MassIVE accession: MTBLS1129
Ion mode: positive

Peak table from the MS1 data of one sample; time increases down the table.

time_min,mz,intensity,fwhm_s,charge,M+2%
4.97,165.986,1.8e3,7,-,-
4.97,704.577,1.5e3,24,-,-
4.97,272.933,9.8e3,28,-,-
4.97,218.908,2.1e3,6,-,-
4.98,266.932,1.7e3,3,-,-
4.98,233.080,1.7e3,2,-,-
4.99,149.022,2.4e3,2,-,-
4.99,810.596,1.6e3,21,-,-
4.99,118.121,1.0e4,8,-,-
4.99,245.080,5.4e3,3,-,-
4.99,358.228,4.1e3,3,-,-
4.99,308.206,1.9e3,5,-,-
4.99,359.236,1.7e3,4,-,-
5.00,385.305,8.6e3,3,1,-
5.00,288.291,6.0e3,3,-,-
5.00,257.979,4.6e3,5,-,-
5.01,260.925,3.7e3,121,-,-
5.01,125.037,1.9e3,6,-,-
5.01,316.054,9.3e3,2,-,-
5.01,280.099,7.2e3,3,-,-
5.01,370.351,2.0e3,5,-,-
5.01,149.952,1.6e3,2,-,-
5.01,135.119,1.6e3,3,-,-
5.02,169.046,5.0e3,119,-,-
5.02,603.536,2.5e3,4,1,-
5.02,236.073,1.6e3,4,-,-
5.03,249.915,2.2e3,4,-,-
5.03,402.891,1.6e3,11,-,-
5.04,299.892,2.1e3,7,-,-
5.04,788.620,2.0e3,7,-,-
5.04,370.357,1.9e3,2,-,-
5.04,223.990,1.8e3,2,-,-
5.05,217.107,2.2e3,4,-,-
5.05,255.010,1.6e3,8,-,-
5.05,272.257,5.1e3,3,-,-
5.05,254.249,3.4e3,3,-,-
5.05,274.965,2.5e3,43,-,-
5.06,260.238,3.5e3,3,-,-
5.06,271.920,1.6e3,2,-,-
5.06,255.013,1.6e3,4,-,-
5.06,245.914,2.5e3,17,-,-
5.06,299.899,2.0e3,3,-,-
5.06,125.038,1.7e3,3,-,-
5.06,385.901,1.7e3,19,-,-
5.07,256.954,3.6e3,70,-,-
5.07,240.968,1.9e3,3,-,-
5.07,606.553,1.7e3,30,-,-
5.07,125.089,1.5e3,3,-,-
5.07,257.975,4.6e3,10,-,-
5.07,236.999,3.1e3,134,-,-
5.08,282.907,4.5e3,10,-,-
5.08,249.915,2.2e3,3,-,-
5.08,200.236,5.9e3,3,1,-
5.08,299.894,1.8e3,3,-,-
5.09,236.070,1.6e3,2,-,-
5.09,176.971,3.6e3,139,-,-
5.09,167.548,3.1e3,91,-,-
5.09,249.918,2.3e3,6,-,-
5.10,266.929,1.9e3,5,-,-
5.10,216.089,1.9e3,2,-,-
5.10,302.270,1.7e3,2,-,-
5.10,234.040,1.6e3,7,-,-
5.10,148.976,1.5e3,5,-,-
5.11,443.233,7.0e3,3,1,-
5.11,229.142,2.7e3,9,-,-
5.11,240.965,2.0e3,4,-,-
5.11,215.158,6.0e3,2,-,-
5.11,318.107,2.7e3,3,-,-
5.11,217.104,2.3e3,6,-,-
5.11,491.230,1.5e3,2,-,-
5.11,320.106,1.5e3,2,-,-
5.12,261.110,3.0e3,64,-,-
5.12,354.283,1.5e3,26,-,-
5.13,288.923,1.8e3,2,-,-
5.13,272.936,9.2e3,5,-,-
5.13,746.567,1.7e3,13,-,-
5.14,329.231,2.0e3,4,-,-
5.14,218.908,1.9e3,3,-,-
5.15,209.117,1.8e3,3,-,-
5.16,247.894,2.5e3,3,-,-
5.16,96.960,2.4e3,159,-,-
5.17,327.007,3.4e3,4,-,-
5.17,329.002,3.2e3,4,-,-
5.17,251.000,2.7e3,3,-,-
5.17,146.979,2.1e3,3,-,-
5.17,158.961,9.7e3,141,-,-
5.17,272.933,9.6e3,28,-,-
5.17,348.215,4.6e3,3,1,-
5.17,348.991,4.5e3,4,-,-
5.17,350.988,4.3e3,4,-,-
5.17,329.009,2.5e3,3,-,-
5.17,252.998,1.7e3,3,-,-
5.18,169.976,3.1e3,79,-,-
5.18,214.252,6.8e3,3,1,-
5.19,368.280,4.2e3,3,-,-
5.19,327.177,1.7e3,2,-,-
5.19,419.240,2.8e3,2,-,-
5.20,137.985,1.9e3,3,-,-
5.20,225.911,3.2e3,21,-,-
5.20,216.086,2.0e3,2,-,-
5.20,229.942,1.8e3,5,-,-
5.20,266.929,1.8e3,4,-,-
5.20,744.553,1.8e3,31,-,-
5.21,388.308,2.1e3,3,-,-
5.21,125.085,1.8e3,5,-,-
5.21,790.555,3.0e3,21,-,-
5.21,266.932,1.8e3,3,-,-
5.22,256.299,5.9e3,3,1,-
5.22,288.287,2.3e3,3,-,-
5.22,216.083,1.8e3,2,-,-
5.23,247.891,2.5e3,4,-,-
5.23,223.987,1.8e3,11,-,-
5.24,219.896,4.6e3,21,-,-
5.24,228.270,4.2e3,3,-,-
5.24,156.988,1.6e3,4,-,-
5.25,231.907,6.0e3,99,-,-
5.25,228.267,3.9e3,3,-,-
5.25,217.107,2.6e3,4,-,-
5.25,217.104,2.6e3,4,-,-
5.25,761.588,2.6e3,22,-,-
5.26,257.975,4.2e3,14,1,-
5.26,147.034,2.3e3,4,-,-
5.26,125.087,2.1e3,4,-,-
5.26,241.970,1.9e3,3,-,-
5.26,216.089,1.7e3,3,-,-
5.27,372.243,1.9e3,3,-,-
5.27,606.549,1.8e3,3,-,-
5.28,238.216,5.2e3,3,-,-
5.28,274.965,2.2e3,7,-,-
5.28,204.889,1.9e3,44,-,-
5.28,323.221,1.8e3,2,-,-
5.28,783.573,1.6e3,2,-,-
5.29,249.915,2.2e3,3,-,-
5.29,126.102,1.7e3,108,-,-
5.29,217.107,2.5e3,3,-,-
5.29,703.575,2.4e3,26,-,-
5.29,791.559,1.8e3,47,-,-
5.29,288.923,1.8e3,4,-,-
5.30,146.980,2.3e3,7,-,-
5.30,260.238,2.3e3,3,-,-
5.30,288.920,2.0e3,8,-,-
5.30,371.264,1.8e3,22,-,-
5.30,282.903,4.3e3,8,-,-
5.30,245.917,2.3e3,7,-,-
5.30,240.965,2.1e3,4,-,-
5.30,216.086,1.8e3,4,-,-
5.31,282.907,4.2e3,5,-,-
5.31,223.990,1.7e3,3,-,-
5.32,298.037,1.6e3,6,-,-
5.33,174.129,4.2e3,3,-,-
5.33,229.942,2.0e3,5,-,-
5.33,311.155,1.6e3,6,-,-
5.34,147.037,2.4e3,3,-,-
5.34,266.932,1.9e3,3,-,-
5.34,209.191,3.5e3,5,-,-
5.34,280.263,2.3e3,3,-,-
5.34,111.010,2.0e3,39,-,-
5.34,240.972,1.8e3,4,-,-
5.35,409.303,1.8e3,3,-,-
5.35,168.024,3.0e3,69,-,-
5.35,247.894,2.8e3,8,1,-
5.35,213.138,2.1e3,3,-,-
5.36,627.534,3.9e3,76,1,-
5.36,245.914,2.3e3,4,-,-
5.36,414.342,1.7e3,5,-,-
5.36,471.273,1.7e3,3,-,-
5.36,204.886,1.6e3,3,-,-
5.36,73.532,3.4e3,104,-,-
5.36,324.236,2.6e3,3,-,-
5.36,299.899,1.7e3,4,-,-
5.37,790.554,2.8e3,7,-,-
5.37,274.965,2.2e3,5,-,-
5.38,217.107,3.1e3,4,-,-
5.38,229.142,2.8e3,4,-,-
5.39,242.285,2.3e3,4,-,-
5.40,280.098,1.5e3,2,-,-
5.40,146.980,2.3e3,5,-,-
5.41,282.907,4.3e3,4,-,-
5.41,216.083,1.6e3,5,-,-
5.42,453.170,6.3e3,6,1,-
5.42,370.356,3.8e3,20,-,-
5.42,415.211,6.3e3,3,1,-
5.42,514.318,4.6e3,3,1,-
5.42,240.968,1.9e3,3,-,-
5.43,147.035,2.0e3,3,-,-
5.43,788.618,2.2e3,21,-,-
5.44,256.122,1.6e3,3,-,-
5.44,327.044,1.6e3,2,-,-
5.44,362.173,5.7e3,3,-,-
5.44,371.263,1.9e3,8,-,-
5.44,297.155,1.5e3,3,-,-
5.44,182.962,1.5e3,19,-,-
5.45,370.295,6.2e3,2,-,-
5.45,230.119,2.3e3,2,-,-
5.45,324.215,1.7e3,3,-,-
5.45,240.965,1.7e3,3,-,-
5.45,325.138,6.8e3,3,1,-
5.45,307.128,5.8e3,3,1,-
5.45,159.076,5.5e3,3,-,-
5.45,482.323,4.2e3,3,1,-
